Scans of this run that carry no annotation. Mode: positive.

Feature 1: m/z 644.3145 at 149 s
m/z (Th) | 299.1384 | 299.1523 | 390.2620 | 450.3199 | 487.2502 | 503.3296 | 546.3548 | 562.3279 | 584.3176 | 586.2775 | 608.5991 | 644.3212
Height | 2440 | 1109 | 1013 | 817 | 1699 | 576 | 9999 | 3344 | 930 | 1553 | 949 | 4836

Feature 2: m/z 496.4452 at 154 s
m/z (Th) | 89.0608 | 133.0858 | 177.1117 | 283.1752 | 479.3921
Height | 1535 | 2211 | 1161 | 9999 | 2930

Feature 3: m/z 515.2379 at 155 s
m/z (Th) | 146.8740 | 148.8873 | 195.0330 | 217.0187 | 217.1813 | 232.9827 | 247.1657 | 250.9930 | 321.2120 | 395.1294 | 455.1496 | 462.4031 | 497.4197 | 498.4293 | 513.5985 | 515.2355
Height | 241 | 315 | 167 | 183 | 132 | 2988 | 148 | 543 | 232 | 193 | 355 | 182 | 133 | 133 | 203 | 9999

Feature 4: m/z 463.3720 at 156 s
m/z (Th) | 165.0879 | 403.2127 | 427.3613 | 446.1290 | 463.3755
Height | 395 | 9765 | 1627 | 396 | 9999

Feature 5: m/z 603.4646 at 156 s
m/z (Th) | 321.2108 | 339.2219 | 543.2343 | 567.4135 | 603.4717
Height | 9721 | 1418 | 586 | 393 | 9999

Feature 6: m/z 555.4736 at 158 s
m/z (Th) | 59.0626 | 223.0634 | 267.9994 | 281.0563 | 282.0439 | 342.0160 | 355.0767 | 356.0699 | 371.1023 | 372.0966 | 372.1178 | 434.1394 | 451.2484 | 495.1813 | 497.2756 | 538.1685 | 538.2127 | 538.4697
Height | 4434 | 3236 | 2482 | 2724 | 2547 | 1603 | 2567 | 2247 | 3696 | 9999 | 5133 | 2709 | 2761 | 3855 | 3141 | 2010 | 1508 | 2513

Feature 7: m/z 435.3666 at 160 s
m/z (Th) | 104.9926 | 116.9664 | 195.0287 | 195.0375 | 222.7947 | 222.8990 | 227.1773 | 239.1492 | 314.9791 | 314.9949 | 353.2412 | 353.2638 | 399.3123 | 400.3127 | 417.3278 | 417.3840 | 418.3548 | 435.3603
Height | 1357 | 787 | 762 | 508 | 814 | 1086 | 1644 | 3093 | 645 | 2097 | 684 | 2051 | 1090 | 3274 | 743 | 1114 | 1488 | 9999

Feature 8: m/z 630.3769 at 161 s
m/z (Th) | 100.1123 | 119.0850 | 133.0635 | 263.1310 | 268.2993 | 307.1227 | 397.2001 | 531.2715 | 595.4702 | 630.3765
Height | 959 | 1322 | 340 | 665 | 264 | 330 | 812 | 5800 | 238 | 9999

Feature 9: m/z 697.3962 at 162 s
m/z (Th) | 59.0629 | 525.1834 | 581.2407 | 637.3042 | 638.3046
Height | 679 | 619 | 3247 | 9999 | 521

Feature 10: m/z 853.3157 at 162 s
m/z (Th) | 217.0179 | 659.2873 | 853.3110
Height | 2900 | 6821 | 9999

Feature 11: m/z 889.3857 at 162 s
m/z (Th) | 59.0623 | 195.0357 | 253.0884 | 695.3528 | 889.3889
Height | 615 | 3059 | 9999 | 2685 | 2834

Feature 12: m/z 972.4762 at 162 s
m/z (Th) | 581.2416 | 637.3040 | 654.3274 | 972.4805
Height | 1761 | 9999 | 2313 | 1409

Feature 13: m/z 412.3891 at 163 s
m/z (Th) | 59.0624 | 71.0858 | 100.1114 | 100.1197 | 148.8851 | 149.0235 | 217.0198 | 217.0315 | 218.0215 | 232.9884 | 250.9956 | 293.0058 | 352.0307 | 353.2669 | 377.3284 | 395.3408 | 395.3604 | 412.3874
Height | 3349 | 180 | 1390 | 428 | 587 | 261 | 945 | 472 | 3764 | 3181 | 508 | 3672 | 401 | 3012 | 2284 | 213 | 213 | 9999

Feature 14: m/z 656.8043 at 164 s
m/z (Th) | 526.1877 | 527.1855 | 581.2407 | 582.2431 | 583.2473 | 584.2511 | 637.3031 | 639.3106 | 640.3157 | 656.8088
Height | 558 | 892 | 958 | 1065 | 4382 | 529 | 3112 | 9999 | 1388 | 612

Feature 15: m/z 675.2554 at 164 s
m/z (Th) | 267.1244 | 268.1284 | 323.1891 | 324.1895 | 415.1728 | 416.1816 | 434.1847 | 471.2359 | 472.2503 | 489.2471 | 490.2528 | 527.3218 | 528.3068 | 545.3148 | 546.3102 | 602.3782 | 658.4264 | 675.2623
Height | 556 | 208 | 442 | 386 | 222 | 235 | 186 | 206 | 341 | 456 | 513 | 184 | 723 | 478 | 1421 | 652 | 206 | 9999

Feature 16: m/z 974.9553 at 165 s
m/z (Th) | 581.2462 | 637.3033 | 638.3079 | 639.3112 | 654.3370 | 659.2878 | 974.9583
Height | 1416 | 9999 | 1112 | 467 | 1662 | 6923 | 3689

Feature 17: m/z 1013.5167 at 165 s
m/z (Th) | 581.2371 | 637.3012 | 654.3323 | 736.4100 | 736.4528 | 974.9338 | 1013.5271
Height | 2066 | 9999 | 1572 | 7236 | 624 | 747 | 1925

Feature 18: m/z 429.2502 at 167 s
m/z (Th) | 295.1942 | 313.2048 | 369.2308 | 429.2520
Height | 9999 | 1324 | 1133 | 8651

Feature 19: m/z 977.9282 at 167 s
m/z (Th) | 585.2351 | 647.4028 | 647.4406 | 659.2537 | 659.2846 | 659.7847 | 660.2940 | 718.9761 | 977.9349
Height | 426 | 598 | 854 | 1357 | 9999 | 604 | 5087 | 720 | 5722

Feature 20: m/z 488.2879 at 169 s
m/z (Th) | 295.1938 | 296.2041 | 313.2053 | 369.2311 | 429.2505 | 430.2517 | 488.2918
Height | 7192 | 665 | 1319 | 1478 | 9999 | 518 | 1332

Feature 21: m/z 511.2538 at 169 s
m/z (Th) | 213.0045 | 377.1940 | 451.2341 | 511.2575
Height | 510 | 1931 | 9999 | 2822

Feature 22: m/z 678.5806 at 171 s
m/z (Th) | 239.2358 | 313.2737 | 331.2840 | 348.3099
Height | 1412 | 6869 | 9999 | 5400

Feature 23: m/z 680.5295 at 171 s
m/z (Th) | 240.2385 | 313.2734 | 314.2786 | 315.2770 | 331.2814 | 332.2868 | 333.2889 | 348.3051 | 349.3133 | 350.2575 | 350.3198 | 495.2643 | 515.3918 | 515.4140 | 551.3223 | 607.3944 | 663.4500 | 680.5396
Height | 721 | 2081 | 2385 | 576 | 2375 | 3776 | 1704 | 721 | 2088 | 2617 | 1205 | 1621 | 1940 | 565 | 1731 | 2949 | 9999 | 939

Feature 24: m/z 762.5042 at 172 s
m/z (Th) | 295.1924 | 369.2405 | 388.2593 | 432.2277 | 626.4714 | 699.4949 | 699.5201 | 700.4709 | 700.4960 | 700.5239 | 762.5037
Height | 1903 | 345 | 365 | 6069 | 491 | 323 | 406 | 274 | 574 | 1221 | 9999

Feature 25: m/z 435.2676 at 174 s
m/z (Th) | 104.9929 | 195.0350 | 314.9863 | 353.2661 | 375.2431 | 435.2639
Height | 1005 | 876 | 2333 | 9999 | 2080 | 2824

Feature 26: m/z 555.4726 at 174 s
m/z (Th) | 59.0623 | 223.0573 | 224.0638 | 267.9986 | 282.0489 | 353.2620 | 355.0706 | 356.0675 | 361.1949 | 371.1024 | 372.1059 | 377.2003 | 451.2295 | 451.2519 | 493.2433 | 497.2752 | 538.4612 | 555.4722
Height | 1966 | 316 | 231 | 280 | 412 | 225 | 732 | 1509 | 271 | 776 | 1993 | 233 | 1134 | 594 | 444 | 471 | 318 | 9999

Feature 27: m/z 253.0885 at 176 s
m/z (Th) | 59.0628 | 116.9685 | 134.9788 | 195.0363
Height | 3901 | 6723 | 513 | 9999

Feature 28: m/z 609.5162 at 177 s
m/z (Th) | 59.0620 | 184.0734 | 195.0355 | 253.0839 | 295.2350 | 310.2811 | 369.2173 | 415.2033 | 418.7932 | 434.3802 | 489.3205 | 546.4462 | 549.3675 | 556.4453 | 574.4490 | 591.4399 | 592.4538 | 609.5150
Height | 2223 | 1110 | 2816 | 1301 | 1757 | 1081 | 1179 | 9999 | 1674 | 1279 | 3618 | 1912 | 959 | 1448 | 6616 | 2486 | 4978 | 7863

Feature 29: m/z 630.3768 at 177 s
m/z (Th) | 100.1125 | 119.0852 | 133.0627 | 263.1239 | 307.1173 | 397.1922 | 397.2084 | 411.1779 | 531.2709 | 630.3760
Height | 1924 | 1321 | 337 | 619 | 306 | 333 | 440 | 386 | 5707 | 9999

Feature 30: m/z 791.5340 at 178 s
m/z (Th) | 116.9703 | 195.0352 | 597.3026 | 597.4468
Height | 429 | 4904 | 1770 | 9999

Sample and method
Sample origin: Homo sapiens
Method: positive mode QTOF
Material: fasted plasma
Clinical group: healthy control
Data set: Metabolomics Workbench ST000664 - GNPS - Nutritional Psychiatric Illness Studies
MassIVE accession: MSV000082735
